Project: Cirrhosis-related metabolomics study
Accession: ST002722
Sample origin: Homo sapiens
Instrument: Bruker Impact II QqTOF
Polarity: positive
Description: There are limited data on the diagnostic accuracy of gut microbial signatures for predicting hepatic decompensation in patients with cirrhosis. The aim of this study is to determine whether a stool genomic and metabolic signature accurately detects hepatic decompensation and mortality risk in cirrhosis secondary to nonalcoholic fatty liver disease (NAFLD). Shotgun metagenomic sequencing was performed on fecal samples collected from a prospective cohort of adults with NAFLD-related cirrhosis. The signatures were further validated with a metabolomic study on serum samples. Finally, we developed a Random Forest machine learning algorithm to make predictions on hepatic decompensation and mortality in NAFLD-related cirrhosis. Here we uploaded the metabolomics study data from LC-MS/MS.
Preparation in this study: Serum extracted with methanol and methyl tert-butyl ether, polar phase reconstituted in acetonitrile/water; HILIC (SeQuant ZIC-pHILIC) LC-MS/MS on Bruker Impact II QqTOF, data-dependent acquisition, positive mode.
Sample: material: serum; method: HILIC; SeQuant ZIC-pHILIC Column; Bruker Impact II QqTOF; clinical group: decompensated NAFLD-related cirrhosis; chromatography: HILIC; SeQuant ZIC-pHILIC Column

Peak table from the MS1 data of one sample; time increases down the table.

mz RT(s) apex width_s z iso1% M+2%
82.031 1329 8.4e2 20 - - -
311.208 1331 8.3e2 20 - - -
132.107 1332 5.0e2 2 - - -
305.971 1332 5.5e2 4 - - -
140.074 1333 6.5e2 8 - - -
125.076 1334 7.5e2 4 - - -
128.076 1335 5.2e2 7 - - -
177.013 1336 6.4e2 3 - - -
329.219 1336 5.3e2 2 - - -
217.045 1337 5.7e2 4 - - -
173.992 1338 6.7e2 16 - - -
73.069 1338 8.4e2 13 - - -
246.214 1340 6.1e2 3 - - -
143.060 1341 5.0e2 4 - - -
159.003 1341 4.9e2 2 - - -
125.077 1342 5.8e2 2 - - -
132.108 1342 5.0e2 4 - - -
82.030 1343 6.6e2 5 - - -
163.024 1343 7.3e2 36 - - -
315.240 1345 1.0e3 17 - - -
217.045 1345 5.6e2 7 - - -
175.034 1347 5.8e2 2 - - -
159.003 1347 3.7e2 2 - - -
128.076 1347 6.7e2 7 - - -
140.074 1352 6.1e2 5 - - -
173.991 1353 7.0e2 5 - - -
132.107 1354 5.2e2 4 - - -
82.030 1355 9.5e2 10 - - -
217.045 1357 8.4e2 11 - - -
73.068 1357 5.4e2 2 - - -
177.014 1357 5.1e2 7 - - -
143.059 1358 5.9e2 5 - - -
116.076 1359 4.6e2 3 - - -
175.034 1362 7.0e2 10 - - -
173.992 1362 5.8e2 3 - - -
311.208 1363 9.9e2 26 - - -
73.069 1364 6.1e2 6 - - -
173.990 1365 7.7e2 4 - - -
329.220 1366 4.8e2 4 - - -
172.995 1366 6.2e2 3 - - -
177.012 1366 5.4e2 4 - - -
157.023 1367 1.2e3 4 - - -
128.076 1368 9.1e2 11 - - -
140.074 1371 6.5e2 7 - - -
159.002 1371 5.6e2 11 - - -
173.992 1371 4.2e2 2 - - -
175.034 1373 6.5e2 10 - - -
132.107 1375 4.6e2 2 - - -
177.014 1377 5.3e2 3 - - -
132.107 1379 4.8e2 2 - - -
163.024 1379 7.5e2 10 - - -
217.045 1380 4.6e2 3 - - -
329.218 1381 4.9e2 4 - - -
173.992 1382 6.6e2 16 - - -
125.076 1383 8.0e2 31 - - -
305.974 1384 1.0e3 12 - - -
175.034 1387 6.0e2 7 - - -
329.219 1387 6.1e2 5 - - -
172.995 1387 4.1e2 6 - - -
73.069 1388 5.4e2 2 - - -
159.003 1388 5.0e2 9 - - -
140.074 1389 5.0e2 4 - - -
217.046 1391 6.3e2 1 - - -
175.034 1394 7.3e2 20 - - -
163.024 1396 5.9e2 12 - - -
128.076 1396 5.7e2 3 - - -
173.992 1397 9.5e2 10 - - -
116.991 1398 5.5e2 3 - - -
125.076 1398 6.4e2 24 - - -
329.218 1399 6.3e2 12 - - -
217.045 1399 5.9e2 5 - - -
128.076 1399 7.4e2 10 - - -
86.101 1400 5.0e2 3 - - -
140.074 1400 4.6e2 2 - - -
132.108 1402 6.7e2 8 - - -
126.060 1403 4.3e2 3 - - -
172.995 1404 4.8e2 3 - - -
163.024 1406 6.8e2 18 - - -
159.002 1406 6.0e2 4 - - -
217.045 1408 5.8e2 2 - - -
315.240 1408 8.6e2 35 - - -
159.002 1412 6.1e2 11 - - -
175.034 1412 7.5e2 8 - - -
173.991 1415 6.5e2 12 - - -
132.108 1415 4.9e2 7 - - -
329.221 1418 6.3e2 3 - - -
217.045 1419 6.0e2 9 - - -
172.996 1420 6.1e2 6 - - -
205.072 1420 5.1e2 5 - - -
126.060 1420 4.1e2 2 - - -
173.990 1421 7.4e2 5 - - -
126.061 1426 5.0e2 5 - - -
128.076 1427 7.5e2 21 - - -
73.069 1427 5.7e2 3 - - -
102.059 1427 3.8e2 2 - - -
162.040 1427 4.2e2 2 - - -
217.045 1429 8.6e2 8 - - -
172.995 1429 5.7e2 4 - - -
329.218 1430 5.2e2 4 - - -
175.034 1432 6.1e2 6 - - -
125.077 1433 5.6e2 8 - - -
219.060 1433 3.7e2 4 - - -
329.219 1434 6.8e2 2 - - -
73.069 1436 5.7e2 4 - - -
126.061 1437 5.0e2 4 - - -
132.107 1438 7.0e2 11 - - -
173.991 1440 8.1e2 15 - - -
305.973 1443 5.2e2 4 - - -
329.219 1443 6.5e2 4 - - -
159.003 1443 4.1e2 4 - - -
217.045 1443 6.6e2 15 - - -
175.034 1443 6.6e2 17 - - -
126.060 1447 6.8e2 6 - - -
305.975 1448 7.7e2 13 - - -
173.992 1451 5.2e2 5 - - -
163.024 1451 8.0e2 29 - - -
102.060 1451 5.2e2 2 - - -
217.045 1452 6.1e2 1 - - -
311.208 1452 1.4e3 32 - - -
315.241 1453 9.0e2 4 - - -
140.074 1453 5.7e2 2 - - -
173.992 1455 6.1e2 2 - - -
132.108 1456 5.8e2 2 - - -
73.069 1456 5.4e2 7 - - -
329.218 1457 6.9e2 14 - - -
305.972 1457 7.0e2 2 - - -
125.076 1459 5.9e2 21 - - -
217.045 1461 4.8e2 4 - - -
126.060 1461 5.8e2 5 - - -
159.003 1462 4.6e2 6 - - -
81.035 1463 8.8e2 15 - - -
305.975 1464 7.2e2 5 - - -
217.044 1464 4.1e2 2 - - -
172.996 1464 4.9e2 3 - - -
329.219 1467 4.4e2 5 - - -
72.085 1467 4.5e2 6 - - -
125.076 1468 6.3e2 5 - - -
177.014 1469 4.9e2 3 - - -
163.024 1470 8.6e2 22 - - -
159.002 1470 7.0e2 4 - - -
172.996 1470 4.5e2 2 - - -
127.044 1472 5.2e2 2 - - -
132.108 1472 4.6e2 5 - - -
73.069 1472 4.7e2 3 - - -
305.975 1473 7.0e2 11 - - -
173.991 1474 8.4e2 20 - - -
116.991 1475 5.4e2 3 - - -
143.060 1475 6.6e2 4 - - -
191.006 1475 5.6e2 4 - - -
217.045 1475 6.5e2 2 - - -
102.059 1477 4.0e2 4 - - -
163.025 1478 7.1e2 2 - - -
132.107 1478 4.7e2 4 - - -
175.034 1479 6.0e2 6 - - -
177.013 1479 3.6e2 3 - - -
329.219 1480 4.9e2 4 - - -
143.060 1482 4.6e2 3 - - -
217.047 1483 4.5e2 1 - - -
125.076 1484 6.8e2 15 - - -
177.014 1486 4.9e2 4 - - -
175.034 1486 6.1e2 2 - - -
126.061 1486 4.7e2 4 - - -
329.218 1489 6.2e2 4 - - -
175.034 1489 5.3e2 2 - - -
163.024 1490 7.2e2 10 - - -
217.045 1490 6.5e2 8 - - -
143.059 1490 4.1e2 4 - - -
125.076 1491 5.9e2 2 - - -
81.035 1492 8.8e2 15 - - -
102.059 1495 4.1e2 4 - - -
175.033 1495 8.1e2 6 - - -
126.060 1495 4.3e2 3 - - -
173.991 1496 6.7e2 9 - - -
143.060 1497 7.0e2 5 - - -
128.076 1497 8.6e2 37 - - -
73.069 1497 7.3e2 4 - - -
159.057 1497 4.4e2 2 - - -
217.045 1498 5.1e2 3 - - -
312.214 1499 3.8e2 2 - - -
163.024 1500 6.9e2 11 - - -
175.034 1502 4.7e2 3 - - -
125.076 1504 6.6e2 11 - - -
126.060 1504 4.8e2 6 - - -
305.976 1505 5.0e2 2 - - -
140.075 1505 3.6e2 2 - - -
311.208 1506 1.4e3 9 - - -
116.075 1506 4.4e2 2 - - -
173.992 1512 6.4e2 18 - - -
172.996 1512 5.3e2 12 - - -
217.044 1512 5.9e2 5 - - -
163.024 1514 5.7e2 5 - - -
140.073 1514 4.9e2 3 - - -
175.034 1516 7.9e2 21 - - -
217.045 1516 6.3e2 3 - - -
305.974 1518 7.0e2 9 - - -
116.992 1519 5.2e2 3 - - -
132.107 1520 4.5e2 4 - - -
217.045 1522 6.5e2 10 - - -
173.991 1522 5.7e2 3 - - -
132.108 1524 5.3e2 9 - - -
